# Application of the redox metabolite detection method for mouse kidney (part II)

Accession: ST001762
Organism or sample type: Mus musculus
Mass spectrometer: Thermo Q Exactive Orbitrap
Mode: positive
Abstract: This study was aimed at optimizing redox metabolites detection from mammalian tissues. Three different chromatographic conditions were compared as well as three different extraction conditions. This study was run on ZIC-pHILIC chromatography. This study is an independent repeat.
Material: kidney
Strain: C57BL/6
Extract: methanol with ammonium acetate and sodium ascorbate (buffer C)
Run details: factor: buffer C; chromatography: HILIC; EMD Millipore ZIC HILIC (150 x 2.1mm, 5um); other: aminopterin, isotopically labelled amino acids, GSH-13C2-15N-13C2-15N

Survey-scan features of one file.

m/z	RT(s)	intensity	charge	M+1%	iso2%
218.127	280	1.5e5	-	-	-
230.139	280	1.4e5	-	-	-
190.033	280	9.3e4	-	-	-
239.149	280	8.7e4	-	-	-
192.138	280	8.3e4	-	-	-
151.061	280	7.6e4	-	-	-
115.063	281	2.4e5	-	-	-
139.112	281	1.2e5	-	-	-
218.085	281	1.1e5	-	-	-
117.091	281	8.2e4	-	-	-
215.158	281	8.1e4	-	-	-
281.134	281	7.4e4	-	-	-
281.099	281	7.3e4	-	-	-
212.212	281	7.2e4	-	-	-
218.134	283	2.4e5	-	-	-
457.221	283	1.7e5	-	-	-
285.051	284	8.8e5	1	11	-
136.048	284	2.4e5	-	-	-
434.145	284	2.3e5	-	-	-
146.081	284	1.9e5	-	-	-
156.066	284	1.3e5	-	-	-
518.322	284	1.2e5	-	-	-
283.129	284	1.2e5	-	-	-
278.087	284	1.0e5	-	-	-
192.102	284	9.9e4	-	-	-
142.032	284	7.4e4	-	-	-
227.125	286	7.9e5	1	9	-
182.030	286	5.2e5	-	-	-
339.141	286	3.5e5	-	-	-
285.155	286	3.1e5	-	-	-
308.619	286	2.8e5	-	-	-
245.149	286	2.2e5	-	-	-
248.064	286	2.0e5	-	-	-
166.078	286	1.6e5	-	-	-
250.111	286	1.6e5	-	-	-
86.060	286	1.3e5	-	-	-
85.028	286	8.8e4	-	-	-
279.132	286	7.3e4	-	-	-
236.113	286	7.0e4	-	-	-
146.117	287	4.8e5	-	-	-
242.222	287	1.6e5	-	-	-
270.090	287	7.6e4	-	-	-
255.145	289	4.8e5	-	-	-
301.025	289	3.0e5	-	-	-
200.164	289	1.7e5	-	-	-
255.116	289	1.7e5	-	-	-
403.233	289	1.5e5	-	-	-
404.052	289	1.1e5	-	-	-
152.082	289	1.1e5	-	-	-
358.057	289	9.9e4	-	-	-
117.102	289	8.0e4	-	-	-
145.985	289	7.5e4	-	-	-
276.195	290	7.9e5	-	-	-
129.105	290	7.5e5	-	-	-
431.093	290	3.9e5	1	25	-
168.093	290	2.1e5	-	-	-
112.051	290	1.6e5	-	-	-
475.036	290	1.5e5	-	-	-
201.087	290	1.4e5	-	-	-
330.008	290	1.2e5	-	-	-
162.099	290	1.2e5	-	-	-
299.118	290	9.7e4	-	-	-
377.130	290	8.1e4	-	-	-
264.038	290	8.0e4	-	-	-
439.086	290	7.8e4	-	-	-
73.065	290	7.6e4	-	-	-
546.354	290	7.1e4	-	-	-
234.077	292	5.1e5	-	-	-
459.062	292	4.0e5	-	-	-
149.060	292	3.7e5	-	-	-
453.054	292	3.7e5	-	-	-
166.079	292	3.3e5	-	-	-
289.041	292	3.2e5	-	-	-
250.051	292	3.0e5	-	-	-
388.078	292	2.7e5	-	-	-
131.049	292	2.6e5	-	-	-
181.053	292	2.4e5	-	-	-
725.557	292	2.4e5	-	-	-
144.065	292	1.6e5	-	-	-
453.075	292	1.4e5	-	-	-
193.083	292	1.4e5	-	-	-
533.110	292	1.3e5	-	-	-
305.014	292	1.3e5	-	-	-
120.076	292	1.1e5	-	-	-
240.142	292	1.1e5	-	-	-
814.687	292	1.0e5	-	-	-
192.087	292	9.1e4	-	-	-
731.605	292	8.7e4	-	-	-
243.041	292	8.4e4	-	-	-
279.059	292	7.5e4	-	-	-
241.154	293	6.7e5	1	16	-
267.058	293	6.4e5	-	-	-
166.093	293	3.0e5	-	-	-
366.097	293	3.0e5	-	-	-
371.032	293	2.7e5	-	-	-
247.092	293	2.3e5	-	-	-
479.052	293	1.1e5	-	-	-
511.129	293	9.8e4	-	-	-
91.054	293	9.2e4	-	-	-
787.667	293	7.9e4	-	-	-
103.054	294	2.8e5	-	-	-
283.032	294	2.4e5	-	-	-
167.083	294	1.5e5	-	-	-
238.038	294	9.8e4	-	-	-
387.006	294	7.7e4	-	-	-
129.105	296	9.4e5	-	-	-
206.066	296	9.0e5	1	12	-
290.009	296	8.5e5	-	-	-
308.117	296	7.8e5	-	-	-
298.114	296	7.6e5	-	-	-
146.980	296	6.8e5	-	-	-
318.191	296	4.6e5	1	24	-
438.084	296	2.9e5	-	-	-
194.085	296	2.8e5	-	-	-
454.120	296	1.8e5	-	-	-
277.199	296	1.8e5	-	-	-
230.082	296	1.7e5	-	-	-
726.560	296	1.1e5	-	-	-
107.049	296	1.1e5	-	-	-
226.180	296	1.1e5	-	-	-
449.010	296	1.1e5	-	-	-
269.124	296	8.9e4	-	-	-
292.006	296	8.5e4	-	-	-
370.036	296	7.6e4	-	-	-
519.114	296	7.0e4	-	-	-
413.138	297	6.6e5	1	25	-
205.097	297	6.4e5	1	16	-
221.059	297	3.9e5	-	-	-
540.087	297	3.8e5	-	-	-
149.023	297	3.5e5	-	-	-
172.115	297	2.3e5	-	-	-
413.124	297	2.1e5	-	-	-
481.068	297	1.4e5	-	-	-
328.011	297	1.3e5	-	-	-
205.133	297	1.2e5	-	-	-
417.132	297	1.1e5	-	-	-
302.171	297	1.1e5	-	-	-
210.050	297	1.0e5	-	-	-
261.121	297	9.9e4	-	-	-
438.379	297	7.4e4	-	-	-
138.102	297	7.2e4	-	-	-
254.058	299	3.9e5	-	-	-
250.104	299	2.5e5	-	-	-
403.097	299	1.5e5	-	-	-
122.027	299	1.3e5	-	-	-
166.143	299	1.3e5	-	-	-
203.048	299	1.2e5	-	-	-
120.056	299	1.1e5	-	-	-
297.111	300	7.1e5	-	-	-
289.175	300	4.5e5	-	-	-
264.053	300	4.3e5	-	-	-
175.111	300	3.3e5	-	-	-
237.105	300	2.0e5	-	-	-
344.138	300	1.8e5	-	-	-
114.038	300	1.2e5	-	-	-
230.113	300	9.9e4	-	-	-
242.087	300	9.0e4	-	-	-
278.117	300	8.6e4	-	-	-
277.085	300	8.2e4	-	-	-
192.138	300	7.6e4	-	-	-
312.152	302	5.3e5	-	-	-
193.101	302	3.1e5	-	-	-
338.087	302	2.6e5	-	-	-
311.164	302	2.5e5	-	-	-
224.059	302	2.1e5	-	-	-
434.335	302	1.3e5	-	-	-
253.118	302	1.3e5	-	-	-
448.291	302	9.7e4	-	-	-
576.410	302	8.4e4	-	-	-
178.131	302	8.2e4	-	-	-
362.120	302	7.5e4	-	-	-
138.055	303	1.6e5	-	-	-
161.064	303	9.9e4	-	-	-
276.180	305	6.6e5	-	-	-
330.059	305	1.5e5	-	-	-
166.098	305	1.4e5	-	-	-
234.043	305	1.4e5	-	-	-
285.071	305	1.2e5	-	-	-
301.139	305	1.1e5	-	-	-
306.062	305	9.6e4	-	-	-
123.040	305	8.3e4	-	-	-
120.066	306	1.0e6	-	-	-
130.086	306	5.3e5	-	-	-
284.098	306	5.0e5	-	-	-
149.064	306	4.9e5	-	-	-
201.052	306	4.2e5	-	-	-
296.017	306	3.8e5	-	-	-
183.101	306	3.4e5	-	-	-
137.035	306	3.1e5	-	-	-
342.104	306	2.4e5	-	-	-
239.994	306	2.3e5	-	-	-
388.092	306	1.8e5	-	-	-
144.138	306	1.3e5	-	-	-
291.064	306	1.3e5	-	-	-
326.120	306	1.2e5	-	-	-
341.157	306	1.0e5	-	-	-
183.078	306	9.8e4	-	-	-
116.107	306	8.6e4	-	-	-
137.004	308	7.7e5	-	-	-
137.090	308	5.8e5	-	-	-
224.076	308	3.0e5	-	-	-
304.175	308	1.7e5	-	-	-
154.072	308	1.3e5	-	-	-
303.191	308	1.2e5	-	-	-
272.100	308	1.0e5	-	-	-
145.170	308	8.5e4	-	-	-
420.332	309	9.0e5	-	-	-
240.109	309	7.3e5	1	10	-
171.113	309	7.3e5	-	-	-
139.098	309	5.9e5	-	-	-
102.055	309	3.7e5	-	-	-
285.083	309	2.7e5	-	-	-
364.136	309	1.3e5	-	-	-
159.076	309	1.2e5	-	-	-
172.071	309	1.2e5	-	-	-
254.124	309	1.1e5	-	-	-
241.992	309	9.1e4	-	-	-
866.194	309	8.9e4	-	-	-
231.097	311	6.5e5	1	9	-
360.202	311	4.3e5	-	-	-
247.129	311	2.0e5	-	-	-
110.035	311	1.6e5	-	-	-
340.394	311	1.6e5	-	-	-
213.123	311	1.5e5	-	-	-
89.107	311	1.5e5	-	-	-
313.038	311	1.4e5	-	-	-
117.102	311	1.3e5	-	-	-
274.081	311	1.2e5	-	-	-
105.954	311	1.2e5	-	-	-
195.076	311	1.1e5	-	-	-
371.315	311	1.1e5	-	-	-
492.404	311	1.0e5	-	-	-
246.133	311	1.0e5	-	-	-
150.065	311	9.6e4	-	-	-
137.265	311	9.5e4	-	-	-
200.092	311	9.0e4	-	-	-
215.158	311	8.1e4	-	-	-
136.828	311	7.5e4	-	-	-
119.035	312	5.5e5	-	-	-
164.037	312	5.0e5	-	-	-
130.123	312	2.6e5	-	-	-
210.135	312	2.4e5	-	-	-
136.038	312	1.8e5	-	-	-
286.075	312	1.5e5	-	-	-
115.123	312	1.0e5	-	-	-
169.122	312	8.3e4	-	-	-
137.002	314	6.2e5	-	-	-
146.027	314	4.2e5	-	-	-
296.063	314	4.2e5	-	-	-
349.000	314	2.0e5	-	-	-
245.186	314	1.4e5	-	-	-
172.170	314	1.2e5	-	-	-
114.055	314	1.2e5	-	-	-
252.159	314	1.0e5	-	-	-
120.089	314	8.0e4	-	-	-
121.072	315	9.8e5	-	-	-
228.098	315	2.5e5	-	-	-
143.154	315	1.4e5	-	-	-
311.991	315	1.3e5	-	-	-
361.205	315	1.2e5	-	-	-
350.995	316	9.6e4	-	-	-
193.143	316	8.6e4	-	-	-
203.183	316	7.9e4	-	-	-
175.999	318	1.7e5	-	-	-
317.048	318	1.7e5	-	-	-
196.984	318	1.4e5	-	-	-
117.091	318	8.8e4	-	-	-
125.096	318	8.3e4	-	-	-
421.322	318	8.2e4	-	-	-
157.122	318	7.5e4	-	-	-
208.191	318	7.1e4	-	-	-
181.010	319	4.7e5	-	-	-
197.078	319	2.3e5	-	-	-
178.131	319	8.4e4	-	-	-
160.025	321	3.9e5	-	-	-
200.128	321	3.8e5	-	-	-
178.086	321	2.7e5	-	-	-
169.097	321	2.6e5	-	-	-
256.097	321	2.6e5	1	23	-
432.056	321	2.3e5	-	-	-
250.104	321	9.6e4	-	-	-
180.159	321	8.1e4	-	-	-
141.091	321	8.0e4	-	-	-
371.101	321	7.1e4	-	-	-
139.123	321	7.0e4	-	-	-
136.022	322	2.1e5	-	-	-
312.043	322	1.8e5	-	-	-
209.153	322	1.1e5	-	-	-
397.159	322	9.0e4	-	-	-
188.176	322	7.4e4	-	-	-
244.111	324	2.9e5	-	-	-
320.206	324	1.3e5	-	-	-
209.092	324	1.1e5	-	-	-
131.162	324	1.0e5	-	-	-
337.004	324	7.3e4	-	-	-
169.133	324	7.1e4	-	-	-
410.074	325	6.0e5	1	17	-
144.095	325	2.6e5	-	-	-
448.363	325	2.4e5	1	37	-
335.006	325	1.6e5	-	-	-
255.134	325	1.1e5	-	-	-
178.123	325	1.0e5	-	-	-
341.102	325	9.5e4	-	-	-
144.107	327	3.5e5	-	-	-
384.068	327	1.3e5	-	-	-
269.110	327	9.7e4	-	-	-
287.196	328	2.4e5	-	-	-
159.019	328	1.7e5	-	-	-
275.157	328	1.5e5	-	-	-
117.139	328	1.0e5	-	-	-
293.065	328	8.7e4	-	-	-
532.384	328	7.1e4	-	-	-
457.080	330	1.5e5	-	-	-
202.155	330	1.1e5	-	-	-
144.108	331	4.7e5	-	-	-
145.099	331	2.6e5	-	-	-
158.096	331	2.1e5	-	-	-
132.107	331	2.0e5	-	-	-
306.061	331	1.7e5	-	-	-
132.106	331	1.6e5	-	-	-
132.096	331	1.3e5	-	-	-
269.137	331	9.1e4	-	-	-
251.000	331	8.4e4	-	-	-
128.953	331	7.3e4	-	-	-
290.009	333	4.4e5	-	-	-
275.039	333	2.3e5	-	-	-
320.045	333	1.3e5	-	-	-
276.031	333	1.3e5	-	-	-
196.133	333	8.0e4	-	-	-
415.043	334	1.4e5	-	-	-
84.081	334	9.7e4	-	-	-
177.148	334	8.0e4	-	-	-
176.066	334	7.5e4	-	-	-
268.104	334	7.5e4	-	-	-
138.116	334	7.2e4	-	-	-
259.103	336	9.2e5	1	13	-
321.042	336	5.2e5	-	-	-
281.085	336	3.0e5	-	-	-
261.121	336	1.5e5	-	-	-
297.058	336	1.5e5	-	-	-
244.129	336	1.4e5	-	-	-
139.112	336	9.7e4	-	-	-
122.069	336	9.6e4	-	-	-
135.080	336	9.5e4	-	-	-
419.133	337	2.2e5	-	-	-
144.055	337	1.2e5	-	-	-
528.246	337	8.6e4	-	-	-
175.054	339	3.4e5	-	-	-
132.098	339	1.9e5	-	-	-
442.209	339	1.5e5	-	-	-
200.032	339	9.7e4	-	-	-
437.345	339	8.5e4	-	-	-
242.150	339	7.4e4	-	-	-
162.069	340	8.8e5	-	-	-
212.113	340	6.9e5	-	-	-
229.118	340	3.8e5	-	-	-
226.118	340	2.5e5	-	-	-
344.117	340	1.4e5	-	-	-
250.051	340	1.3e5	-	-	-
414.177	340	1.2e5	-	-	-
337.015	340	1.1e5	-	-	-
316.086	340	1.1e5	-	-	-
331.057	340	1.0e5	-	-	-
198.124	340	8.7e4	-	-	-
684.202	340	8.4e4	-	-	-
448.291	340	8.2e4	-	-	-
133.108	340	7.4e4	-	-	-
134.109	340	7.1e4	-	-	-
195.038	342	3.2e5	-	-	-
443.083	342	3.0e5	-	-	-
87.100	342	2.8e5	-	-	-
542.117	342	1.9e5	-	-	-
134.106	342	1.3e5	-	-	-
589.123	342	1.3e5	-	-	-
178.035	342	8.2e4	-	-	-
235.913	342	8.0e4	-	-	-
343.113	342	7.8e4	-	-	-
166.048	342	7.4e4	-	-	-
206.040	343	3.6e5	-	-	-
121.028	343	3.5e5	-	-	-
204.131	343	3.5e5	-	-	-
196.060	343	2.8e5	-	-	-
162.022	343	2.8e5	-	-	-
288.101	343	2.3e5	-	-	-
331.076	343	1.3e5	-	-	-
216.080	343	1.0e5	-	-	-
127.039	343	7.7e4	-	-	-
192.168	343	7.4e4	-	-	-
395.044	345	2.1e5	-	-	-
269.124	345	1.2e5	-	-	-
151.144	346	5.7e5	-	-	-
146.980	346	4.2e5	-	-	-
146.053	346	3.3e5	-	-	-
162.131	346	3.2e5	-	-	-
205.082	346	2.7e5	-	-	-
351.095	346	2.0e5	-	-	-
152.071	346	1.8e5	-	-	-
143.107	346	1.0e5	-	-	-
162.085	347	5.1e5	-	-	-
213.099	347	1.7e5	-	-	-
